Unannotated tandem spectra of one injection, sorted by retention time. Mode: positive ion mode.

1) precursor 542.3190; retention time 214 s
542.3261, 246
525.2371, 133
470.2519, 60
437.2448, 84
436.7446, 226
436.2465, 610
379.1627, 78
378.1621, 291
362.2137, 64
360.1494, 138
340.1815, 55
328.1858, 72
311.6609, 78
278.1165, 75
277.1175, 514
268.1384, 193
267.1345, 1000
253.1277, 61
249.1231, 496
233.1557, 68
229.1536, 132
227.1036, 98
221.1282, 87
215.1433, 89
213.1608, 172
203.1019, 66
199.1068, 129
187.1439, 58
185.1647, 275
166.0881, 239
136.0791, 100
132.1021, 69
129.1044, 204
120.0836, 249
116.0738, 60
86.1005, 87

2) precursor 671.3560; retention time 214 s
668.7965, 79
636.3089, 79
554.2765, 177
542.2333, 87
537.6419, 75
484.7828, 94
462.2218, 75
455.2061, 125
445.2578, 82
444.2522, 203
443.2490, 871
425.2418, 136
376.6611, 78
354.1765, 87
327.1713, 89
326.1703, 605
316.1570, 88
266.1408, 94
255.1501, 77
245.0811, 158
230.1228, 110
229.1540, 127
229.1203, 236
228.1114, 150
227.1047, 1000
217.1555, 162
214.1214, 88
206.1021, 84
202.1268, 98
201.1222, 206
199.1081, 393
198.0923, 78
159.0967, 154
143.1217, 87
129.1001, 92
120.0824, 91

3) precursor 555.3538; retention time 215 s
555.3549, 1000
553.2882, 24
551.2833, 24
550.5619, 22
546.8307, 22
496.3582, 93
487.2709, 20
463.2387, 25
397.2072, 29
391.1855, 21
382.2398, 22
331.2302, 35
328.2068, 20
325.1537, 44
315.8285, 22
312.1548, 23
297.1536, 41
284.1292, 36
278.1091, 22
258.1463, 32
229.1549, 98
227.1026, 24
218.1512, 141
216.0972, 21
213.0838, 21
203.1394, 30
203.1017, 22
201.1267, 48
180.1051, 20
173.1285, 22
147.1147, 86
136.0786, 53
130.0884, 39
129.1027, 65
120.0827, 43
84.0853, 24

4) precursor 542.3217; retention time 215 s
542.3254, 147
539.7963, 49
526.2423, 75
525.2311, 143
507.2224, 80
484.2618, 72
436.7450, 154
436.2472, 271
397.1834, 67
379.1669, 129
378.1677, 278
360.1573, 212
343.1949, 68
329.1473, 73
278.1220, 110
277.1173, 679
268.1361, 135
267.1351, 1000
250.1285, 101
249.1239, 852
231.1093, 65
229.1557, 165
227.0988, 51
221.1269, 92
215.1379, 74
213.1629, 61
185.1640, 104
173.1281, 59
167.0892, 76
166.0877, 310
136.0793, 54
129.1044, 117
120.0843, 347
116.0772, 46
102.0587, 61
86.1007, 123

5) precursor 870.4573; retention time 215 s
870.4587, 729
867.3677, 46
852.4587, 69
789.0413, 47
741.3539, 43
740.3568, 91
739.3635, 344
722.3248, 40
721.3519, 79
642.2867, 57
641.2989, 70
640.2924, 219
630.3286, 102
629.3362, 249
628.3293, 1000
623.2767, 41
622.2881, 165
611.3070, 72
575.2982, 40
543.2919, 42
511.2495, 76
498.2329, 106
497.2336, 289
470.2450, 41
398.1666, 267
380.1572, 82
370.1770, 43
341.2197, 43
287.1323, 60
285.1543, 46
270.1174, 46
243.1286, 60
240.1445, 45
229.1176, 48
215.1434, 79
185.0910, 49

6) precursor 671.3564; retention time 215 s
669.3699, 45
668.8693, 55
557.8073, 48
554.2899, 51
526.2897, 40
455.2151, 88
444.2518, 209
443.2492, 633
425.2395, 57
327.1732, 80
326.1703, 639
312.1506, 48
309.1539, 45
298.1750, 60
277.1177, 63
263.1337, 41
261.0917, 43
258.1103, 44
245.0719, 81
243.1416, 55
230.1181, 69
229.1554, 40
229.1185, 164
228.1098, 134
227.1042, 1000
217.1565, 90
217.0810, 42
215.1389, 94
214.0786, 38
201.1239, 151
199.1129, 162
187.1434, 110
171.1569, 40
136.0785, 72
129.1091, 47
110.0752, 39

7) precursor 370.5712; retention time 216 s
356.2893, 321
355.2807, 1000
338.2606, 138
325.1761, 117
306.1508, 146
300.1547, 167
285.1231, 145
284.1236, 576
270.1899, 464
256.1307, 237
253.1655, 150
252.1844, 122
243.1372, 138
242.1965, 613
236.1213, 134
235.1195, 461
225.1745, 275
218.1493, 323
212.1051, 196
207.1252, 126
201.1239, 122
191.0957, 115
187.0715, 239
184.1104, 114
183.1538, 166
158.1209, 190
157.1108, 413
155.0843, 217
147.1138, 135
130.0910, 172
129.1036, 417
127.0887, 211
116.0755, 111
113.0895, 114
112.0883, 262
86.0995, 484

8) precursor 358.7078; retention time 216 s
356.2074, 224
332.1766, 168
322.1884, 158
305.1587, 140
287.1495, 112
272.1319, 112
264.1430, 108
263.1346, 401
260.1524, 138
259.1515, 208
257.1503, 114
255.1587, 135
254.1605, 700
251.1671, 142
245.1264, 115
242.1971, 132
237.1359, 301
227.1151, 107
214.1548, 112
212.1380, 108
205.0995, 118
200.1046, 121
195.1126, 462
194.1372, 133
186.1027, 125
185.1025, 587
177.1000, 117
174.1354, 184
173.1300, 1000
128.1076, 243
120.0847, 663
116.0720, 342
115.0916, 188
113.0750, 154
112.0871, 157
110.0764, 112

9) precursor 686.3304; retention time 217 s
686.3277, 1000
683.3770, 165
682.3710, 137
681.6672, 160
680.9910, 209
680.8550, 358
680.6609, 465
680.3383, 902
680.2635, 150
679.9896, 135
679.8503, 791
676.3013, 137
674.6542, 266
674.3285, 290
673.9884, 236
631.9788, 136
620.8248, 251
620.3384, 282
611.2498, 210
556.2741, 149
535.2123, 183
517.2044, 274
499.1989, 200
458.2176, 214
404.1795, 160
396.1651, 233
386.1693, 584
368.1553, 210
303.1301, 556
299.1324, 210
285.1176, 214
275.1337, 275
267.1111, 145
229.1550, 210
205.0968, 137
202.0803, 240

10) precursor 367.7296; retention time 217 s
355.2814, 220
338.2583, 59
307.1579, 62
306.1530, 246
305.1801, 60
304.1797, 60
300.1583, 59
288.2055, 58
284.1235, 339
270.1935, 100
253.1655, 68
242.1997, 183
236.1225, 94
235.1187, 1000
231.0973, 64
225.1777, 88
217.1038, 60
213.0878, 64
212.1076, 79
209.1034, 224
207.1230, 174
186.1260, 78
181.1078, 77
173.1282, 87
166.0626, 227
158.1345, 62
157.1359, 301
157.1147, 100
143.1203, 62
141.0667, 74
129.1029, 112
120.0848, 220
116.0754, 55
112.0907, 63
110.0735, 303
86.1013, 96

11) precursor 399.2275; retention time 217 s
394.2727, 70
394.2057, 75
391.9286, 82
340.1496, 80
339.2130, 88
325.1843, 182
313.1933, 97
311.1686, 84
297.1920, 136
286.1790, 75
280.1634, 200
269.1576, 67
260.1623, 99
254.1036, 93
231.1143, 150
229.1561, 181
228.1359, 104
215.1341, 146
214.1190, 217
213.1030, 119
212.1028, 1000
211.1400, 110
201.1208, 72
200.1433, 109
186.1270, 96
184.1095, 121
183.1148, 90
147.0786, 196
143.1189, 147
130.0537, 96
129.1045, 244
121.0875, 77
120.0847, 385
110.0751, 153
99.0686, 70
86.1027, 211

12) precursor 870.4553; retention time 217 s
870.4539, 831
852.4445, 64
741.3633, 57
740.3653, 127
739.3588, 362
722.3423, 47
721.3461, 182
711.3563, 44
641.2953, 69
640.2874, 213
630.3311, 62
629.3400, 212
628.3263, 1000
626.2690, 44
622.2836, 147
611.3036, 123
610.3127, 48
582.3247, 64
542.2878, 45
512.2455, 52
511.2559, 53
498.2330, 54
497.2374, 239
480.2148, 38
469.2237, 39
456.2048, 36
455.2076, 40
399.1667, 99
398.1667, 353
380.1576, 66
359.2263, 53
287.1351, 65
285.1525, 85
270.1040, 45
243.1337, 37
213.0863, 66

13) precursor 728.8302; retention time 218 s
728.8262, 1000
726.8399, 190
726.3965, 85
726.3365, 209
720.3177, 56
719.8284, 89
710.8115, 112
699.3062, 78
699.2792, 61
698.2775, 160
681.2702, 98
680.2703, 226
670.2913, 75
662.2688, 85
656.7936, 75
628.3107, 70
555.3578, 50
535.2196, 127
518.2119, 85
517.2028, 174
499.1983, 133
493.2106, 49
461.7343, 64
459.2158, 100
421.1832, 55
415.2539, 49
404.1731, 135
387.1717, 52
386.1638, 123
368.1569, 84
303.1288, 105
285.1182, 69
146.1236, 65

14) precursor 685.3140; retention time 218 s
685.3043, 245
683.3035, 442
680.8628, 386
680.6624, 396
680.3425, 675
680.2661, 208
679.9907, 438
679.8605, 1000
674.6604, 359
674.3251, 291
670.3132, 216
612.2448, 228
611.2502, 387
593.2389, 253
563.7810, 228
535.2090, 251
517.2141, 339
500.2023, 231
459.2228, 212
448.1835, 203
430.1741, 211
404.1735, 296
386.1659, 720
372.1858, 267
368.1495, 307
303.1281, 852
299.1322, 538
285.1195, 442
275.1362, 325
257.1234, 480
242.1156, 296
233.1000, 248
215.1403, 295
202.0805, 278
185.0923, 316
145.0634, 451

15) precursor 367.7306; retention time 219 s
355.2700, 33
350.1775, 43
322.1823, 35
307.1613, 28
306.1557, 249
304.1752, 50
276.1825, 21
271.1952, 26
252.1501, 28
242.2047, 21
236.1207, 123
235.1185, 1000
225.1719, 28
219.0906, 23
209.1037, 234
208.1261, 30
207.1244, 244
185.1283, 22
181.1094, 110
170.0601, 23
166.0633, 343
162.1030, 128
159.0870, 25
157.1346, 270
155.0798, 24
143.0847, 22
138.0701, 33
130.0555, 43
120.0815, 100
117.0630, 24
116.0758, 38
111.0762, 29
110.0753, 126
87.1024, 71
86.1005, 171
84.0829, 27

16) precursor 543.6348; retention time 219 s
543.6332, 1000
537.6287, 122
516.2173, 145
515.2267, 236
504.6118, 141
504.2828, 250
503.9567, 161
500.7696, 119
500.7395, 132
498.2790, 152
497.9375, 282
494.9469, 139
412.2907, 130
404.2457, 217
398.2781, 161
386.1788, 190
383.2047, 153
318.1855, 141
316.1837, 151
313.1883, 158
298.1368, 150
277.1179, 270
267.1325, 132
249.1254, 219
229.1525, 154
228.1465, 110
226.1211, 484
215.1460, 141
201.1246, 137
186.1249, 251
185.0933, 104
173.1276, 114
129.1036, 769
120.0827, 215
102.0577, 250
84.0862, 140

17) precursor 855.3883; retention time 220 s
855.3846, 1000
853.4881, 64
853.4324, 129
852.8610, 58
852.4556, 56
852.4065, 59
852.3624, 80
851.9202, 82
846.8902, 122
846.3746, 85
766.3582, 81
765.8594, 67
765.3445, 113
764.8877, 77
743.3473, 54
742.3434, 208
741.3441, 422
737.3417, 167
736.8344, 281
736.3418, 120
732.0310, 59
672.3199, 110
671.8310, 53
532.2108, 55
531.2076, 293
503.2433, 101
485.2034, 45
460.2968, 43
375.1081, 51
369.1446, 57
368.1472, 238
350.1333, 155
293.1160, 166
279.1264, 44
239.1064, 152
136.0764, 97

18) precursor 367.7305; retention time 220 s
350.1854, 29
348.2004, 20
322.1874, 89
307.1593, 35
306.1554, 246
305.1798, 19
304.1762, 87
288.1487, 38
278.1672, 23
260.1544, 27
237.1072, 21
236.1240, 161
235.1192, 1000
219.0890, 54
217.1109, 35
210.1068, 36
209.1006, 215
208.1270, 33
207.1239, 197
201.1320, 21
185.1302, 39
181.1086, 147
173.1299, 43
167.0681, 34
166.0623, 261
164.0820, 19
162.1014, 53
158.1185, 22
157.1353, 336
138.0689, 32
132.1050, 31
121.0894, 20
120.0825, 78
110.0745, 168
87.1007, 17
86.1004, 131

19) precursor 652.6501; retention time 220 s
652.6470, 326
647.3110, 135
646.9822, 304
646.6415, 427
646.3070, 334
640.9852, 96
640.3110, 259
630.3406, 257
629.8349, 620
629.3337, 1000
580.7964, 128
563.7922, 148
535.2175, 108
517.2126, 163
499.2681, 111
499.1970, 133
431.2303, 92
404.1740, 135
386.1636, 341
368.1580, 212
318.1443, 114
303.1303, 375
285.1186, 211
275.1336, 202
267.1147, 134
257.1263, 182
243.1331, 89
242.1119, 156
233.0951, 223
216.0967, 117
205.0999, 143
202.0843, 316
159.0823, 104
145.0623, 365
136.0774, 205
117.0686, 93

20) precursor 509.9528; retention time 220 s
509.9583, 473
507.4645, 112
506.2998, 125
504.6138, 196
504.2635, 135
476.9349, 138
434.2808, 133
386.1792, 178
378.1645, 147
342.1959, 117
339.2058, 148
303.2057, 135
279.1700, 508
277.1153, 166
263.1385, 138
259.1024, 146
243.1400, 221
231.0992, 496
231.0665, 163
230.0735, 115
229.1552, 260
229.1202, 154
227.1729, 175
226.1174, 336
215.1357, 214
203.1022, 472
203.0642, 112
201.1249, 307
186.1279, 234
147.1178, 113
140.0729, 119
136.0778, 123
132.1022, 130
129.1057, 168
120.0826, 1000
86.0984, 201

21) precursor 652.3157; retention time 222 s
652.3104, 554
650.3287, 115
646.9801, 192
646.6461, 388
646.3110, 374
640.9973, 113
640.6517, 97
640.3101, 152
630.3308, 264
629.8360, 630
629.3344, 1000
620.8257, 121
592.2990, 92
517.2092, 130
499.7654, 123
499.1962, 188
430.1682, 102
386.1654, 380
368.1563, 138
303.1259, 243
285.1183, 237
275.1335, 97
267.1150, 162
257.1212, 166
243.1369, 228
242.1114, 99
233.0963, 307
229.1557, 108
203.0992, 96
202.0801, 299
185.0930, 115
159.0813, 129
145.0635, 229
136.0781, 134
132.1041, 127
129.1053, 108

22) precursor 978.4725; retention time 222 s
978.4754, 1000
976.9689, 100
976.4631, 164
975.4717, 121
973.5544, 92
960.4017, 87
941.2809, 91
939.1529, 84
928.2809, 81
927.4006, 82
919.3531, 92
872.3943, 108
872.3445, 83
849.3340, 77
844.3667, 77
823.3522, 77
809.4620, 85
805.9393, 75
792.0469, 77
763.7790, 78
757.3425, 85
745.8362, 96
737.4067, 89
726.3529, 94
722.3577, 87
717.4269, 77
687.2969, 76
661.4027, 79
579.1870, 82
559.3392, 87
552.2511, 77
519.2131, 77
505.2499, 75
481.1747, 89
275.1920, 76
244.0908, 86

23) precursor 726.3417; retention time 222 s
726.3370, 1000
724.6430, 43
724.5139, 32
724.3482, 119
724.0391, 49
723.4008, 51
717.8439, 61
716.0397, 39
698.2750, 46
662.3459, 50
631.6069, 33
605.3139, 32
601.2530, 33
593.2318, 32
573.2748, 38
556.3003, 33
535.2093, 47
522.6685, 34
519.7568, 31
500.2894, 31
481.2912, 35
443.2540, 42
355.1609, 55
340.6870, 33
331.1546, 36
316.1086, 35
315.1839, 30
244.1271, 60
240.1416, 68
226.1269, 43
225.1498, 30
201.1236, 137
201.0923, 43
157.0906, 32
129.1042, 113
103.0630, 40

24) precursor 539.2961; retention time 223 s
539.2924, 161
496.2406, 152
493.2093, 288
471.2786, 156
427.2268, 148
361.1832, 162
345.1616, 145
341.2718, 148
310.2161, 263
295.1660, 200
293.1111, 187
267.1115, 214
265.1197, 217
259.0923, 178
245.1865, 226
245.1308, 309
244.0941, 360
243.1346, 256
233.1682, 229
231.0995, 141
226.1171, 213
226.0819, 146
216.0976, 442
215.1340, 346
202.1235, 163
197.1280, 469
185.1691, 188
169.1342, 233
136.0751, 229
132.1050, 290
120.0851, 534
110.0741, 1000
86.1004, 342
84.0481, 186

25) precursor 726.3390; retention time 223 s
726.3387, 1000
724.3815, 61
723.3604, 50
717.3240, 36
698.2826, 28
652.7941, 36
637.3011, 23
604.3223, 19
603.6039, 19
589.2628, 19
585.2521, 27
580.3119, 19
576.2352, 17
538.4164, 21
498.2678, 19
481.2892, 30
472.2156, 20
423.2200, 19
373.1767, 31
360.1004, 18
355.1570, 20
326.1588, 26
316.1082, 19
314.2101, 21
294.1777, 38
272.1579, 24
247.1112, 32
245.1846, 49
244.1294, 46
240.1344, 18
229.1566, 21
215.1376, 20
213.1623, 24
185.1693, 25
129.1046, 48
86.1016, 31

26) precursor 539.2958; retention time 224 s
513.2781, 299
508.2695, 177
496.2575, 177
493.2025, 257
467.2533, 337
465.2075, 162
441.3069, 192
440.2977, 199
342.1918, 311
334.1866, 163
331.6702, 183
331.1682, 363
325.1693, 198
310.2118, 180
293.1123, 264
277.1138, 203
265.1161, 154
246.1861, 156
245.1879, 413
245.1328, 156
244.0939, 288
243.1311, 220
235.1140, 261
226.0808, 217
217.1358, 160
216.0972, 341
197.1312, 371
169.1361, 369
136.0761, 343
132.1039, 505
120.0817, 281
110.0741, 1000

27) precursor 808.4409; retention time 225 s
808.4391, 1000
806.8478, 39
806.4573, 41
806.4017, 43
804.9746, 32
804.9276, 34
803.8741, 37
802.7288, 40
801.9327, 38
772.9085, 45
771.5046, 38
719.4177, 33
706.3133, 34
697.8229, 32
696.8876, 38
690.8550, 62
670.3040, 37
652.3518, 33
617.2400, 35
598.3255, 38
583.3755, 39
543.2945, 37
542.2944, 51
536.2513, 36
509.2423, 36
484.7628, 41
421.1895, 41
415.2492, 41
410.8665, 46
361.1719, 47
339.1677, 35
325.1711, 34
301.1513, 36
226.1151, 38
216.0975, 35
136.0781, 43

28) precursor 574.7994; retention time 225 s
574.8072, 184
572.2601, 80
566.2873, 86
565.7890, 117
526.5563, 77
503.7761, 188
503.2711, 542
502.7733, 1000
493.2621, 74
492.7657, 89
492.2592, 188
479.2465, 91
478.2655, 149
427.2102, 95
421.7187, 112
420.7342, 98
420.2255, 202
413.2117, 76
412.7202, 80
406.7366, 181
406.2347, 261
363.6893, 196
336.1424, 81
307.1460, 82
279.1708, 221
224.1058, 77
214.1188, 79
205.0983, 107
201.1216, 90
185.0928, 89
171.1154, 78
166.0849, 427
159.0901, 100
157.1354, 84
120.0840, 351
104.0549, 102

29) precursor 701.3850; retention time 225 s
701.3857, 1000
699.8510, 111
699.3772, 220
699.3440, 192
698.8810, 112
698.5220, 207
698.3887, 120
698.2943, 131
696.0311, 130
692.7120, 158
687.8485, 90
672.0734, 99
669.3042, 93
639.0187, 89
638.6913, 94
626.0879, 97
601.6751, 97
601.0410, 123
600.2949, 96
569.2618, 99
565.6603, 101
564.3392, 102
534.3315, 99
530.2515, 92
513.2775, 98
499.2452, 93
473.2299, 122
458.2293, 95
300.1744, 89
276.1323, 118
246.2066, 99
215.1411, 143
203.1036, 100
187.1489, 90
136.0742, 107
120.0873, 95

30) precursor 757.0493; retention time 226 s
757.0474, 932
755.4170, 297
755.3309, 98
755.0623, 93
753.3568, 86
752.7117, 83
752.0402, 122
751.3743, 186
751.0402, 205
750.7153, 171
749.3924, 73
724.0325, 116
718.6785, 74
702.3817, 87
686.6664, 146
686.3326, 111
686.0007, 126
680.6532, 84
680.3523, 80
665.8663, 72
665.3531, 87
517.2161, 101
515.2769, 177
300.1903, 138
214.1613, 241
213.1595, 964
187.1093, 169
186.1682, 78
185.1652, 1000

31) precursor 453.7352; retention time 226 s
452.2263, 173
451.2274, 661
418.2419, 164
417.2440, 587
401.7047, 92
386.1708, 97
343.1600, 187
325.1482, 106
309.1002, 129
304.1617, 235
298.1409, 97
297.1564, 192
288.2004, 353
281.1133, 250
277.1191, 231
271.1758, 271
256.1317, 128
249.1250, 119
231.0823, 101
230.0773, 1000
226.1537, 92
213.0519, 121
212.1037, 104
202.0833, 574
201.1227, 296
195.0404, 93
185.0594, 153
184.0718, 302
175.1207, 111
173.1310, 93
132.1037, 169
129.1047, 120
120.0843, 260
88.0425, 101
87.0612, 116
86.1013, 195

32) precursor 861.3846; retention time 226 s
861.3848, 1000
859.7795, 34
859.4166, 117
858.8281, 35
858.5103, 53
858.4152, 76
857.9926, 45
857.8826, 42
857.7850, 42
853.6232, 36
849.7640, 37
845.6945, 36
808.4715, 37
757.0367, 68
755.3392, 47
746.3415, 40
742.3824, 33
738.7554, 36
724.8793, 39
691.3956, 34
675.3081, 39
675.2245, 37
666.0669, 40
644.2870, 35
586.2748, 33
571.6752, 51
564.9057, 41
528.3024, 67
477.2237, 35
400.2242, 49
342.1318, 56
334.1202, 35
268.1563, 33

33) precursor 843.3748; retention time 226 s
843.3763, 1000
841.4492, 146
841.3797, 86
840.9003, 97
840.8011, 106
840.4207, 83
839.4608, 84
825.3982, 72
796.3418, 99
781.4363, 71
772.3250, 84
761.3712, 80
728.4417, 72
726.3287, 185
725.2742, 72
723.3136, 72
715.3832, 86
700.3894, 86
693.3802, 86
572.2283, 126
570.3032, 102
508.2584, 74
492.7344, 73
455.2460, 184
354.6562, 94
245.0746, 72

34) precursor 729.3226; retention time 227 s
727.3398, 491
726.8379, 757
726.3352, 1000
717.8311, 17
717.3417, 28
698.2808, 12
661.8323, 13
653.3047, 12
652.7984, 10
605.3113, 11
595.7975, 12
586.2457, 13
585.2542, 11
459.1860, 12
423.2224, 17
373.1683, 14
355.1585, 12
294.1801, 50
244.1282, 36
240.1340, 31
229.1557, 18
226.1179, 40
166.0867, 13
130.1101, 21
129.1030, 114
102.0565, 21
86.1017, 12
84.0847, 15

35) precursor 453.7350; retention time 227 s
452.2331, 228
451.2261, 588
436.7074, 106
433.2192, 139
417.2414, 1000
400.2145, 136
399.2354, 96
386.1678, 106
343.1594, 266
309.1084, 107
304.1593, 382
288.1996, 245
281.1104, 263
277.1141, 118
271.1749, 199
269.1226, 145
249.1248, 174
231.0775, 107
230.0769, 879
229.1538, 92
229.1173, 126
212.1056, 100
202.0833, 330
201.1232, 283
195.0397, 115
185.0582, 247
184.0706, 390
175.1210, 101
157.0632, 118
136.0796, 104
129.1033, 122
121.0871, 110
120.0824, 287
102.0591, 263
87.0578, 175
86.1001, 153

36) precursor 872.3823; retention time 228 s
872.3839, 1000
870.5153, 38
870.4594, 56
870.3865, 99
870.1018, 54
869.8702, 134
869.6276, 125
869.4639, 77
869.3925, 88
869.1212, 86
868.8693, 79
867.8876, 44
864.8997, 41
861.6297, 37
860.8793, 73
807.3336, 37
798.3484, 50
797.8457, 38
792.3973, 38
770.3372, 43
769.3325, 60
758.0942, 37
756.3403, 74
741.3539, 47
726.3372, 38
723.6912, 47
670.2535, 40
646.5651, 39
643.2454, 47
597.2056, 36
555.2437, 40
471.2597, 45
415.2466, 76
399.2239, 49
350.1327, 36
256.0776, 38

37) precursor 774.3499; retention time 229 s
771.5012, 99
770.9083, 89
573.2183, 306
572.2202, 456
555.2955, 98
554.2781, 100
554.2209, 72
544.3214, 93
543.3277, 98
542.3159, 189
526.2391, 75
502.1823, 329
501.1835, 755
495.2546, 92
474.1895, 82
473.1889, 358
455.2054, 97
441.1975, 94
390.1175, 76
389.0945, 129
388.0985, 1000
370.0854, 100
360.0989, 90
343.1596, 130
327.1777, 165
326.1709, 348
324.0806, 86
274.1732, 79
273.0745, 114
231.0600, 162
229.1211, 70
227.1020, 311
199.1035, 75
158.0458, 143
136.0767, 84
86.1021, 125

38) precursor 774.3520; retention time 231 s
772.4996, 76
771.4877, 89
654.3508, 33
644.2551, 57
643.2547, 181
625.2441, 39
573.2219, 162
572.2158, 611
555.2964, 53
554.2740, 42
554.2071, 46
543.3175, 90
542.3151, 52
503.1792, 55
502.1791, 129
501.1820, 759
474.1873, 89
473.1866, 418
455.1765, 116
425.2381, 44
389.0989, 141
388.0970, 1000
370.0927, 69
360.1041, 76
344.1484, 45
342.0961, 54
327.1682, 65
326.1714, 150
273.0733, 119
256.1649, 55
231.0599, 130
227.1019, 72
203.0656, 120
199.1082, 61
159.0937, 32
158.0450, 81

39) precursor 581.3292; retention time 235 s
581.3300, 1000
575.9922, 92
575.6543, 165
575.3207, 76
557.2847, 91
556.7878, 223
548.2823, 103
547.7824, 54
543.2914, 55
542.7870, 74
537.9611, 62
537.6409, 85
528.3133, 60
517.3329, 131
515.2091, 61
504.2849, 64
499.3222, 85
386.2436, 87
386.1776, 74
299.2088, 57
296.1942, 59
285.1900, 65
284.1220, 71
243.1453, 68
233.1490, 287
226.1189, 135
215.1389, 92
201.1245, 79
199.1791, 85
187.1422, 94
186.1283, 55
159.1155, 53
136.0753, 86
132.1039, 66
129.1033, 344
84.0871, 80

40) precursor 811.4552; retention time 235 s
811.4498, 1000
808.3643, 115
792.3881, 155
770.9440, 117
761.8636, 113
744.9001, 131
689.3853, 126
681.3652, 117
680.3586, 754
662.3551, 186
647.0123, 113
594.2934, 218
579.2369, 127
567.2810, 278
550.2560, 138
549.2609, 182
452.2064, 127
439.2250, 143
438.2332, 254
437.2122, 115
371.1770, 145
352.2063, 117
343.1583, 117
323.2094, 277
300.1306, 298
294.1806, 182
280.1678, 118
269.1617, 197
252.1337, 352
244.0884, 250
229.1186, 145
216.0984, 147
169.1391, 168
156.0890, 139
155.0807, 337
136.0768, 157

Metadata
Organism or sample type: Homo sapiens
MS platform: maXis
Study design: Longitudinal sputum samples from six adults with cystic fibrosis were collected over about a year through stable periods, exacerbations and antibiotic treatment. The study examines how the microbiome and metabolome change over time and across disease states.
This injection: extract: ethyl acetate and methanol; method: Bruker maXis Impact II, C18 reversed-phase LC-MS/MS; material: sputum; clinical group: cystic fibrosis
Project: Longitudinal CF Sputum Samples
Tags: Cystic Fibrosis
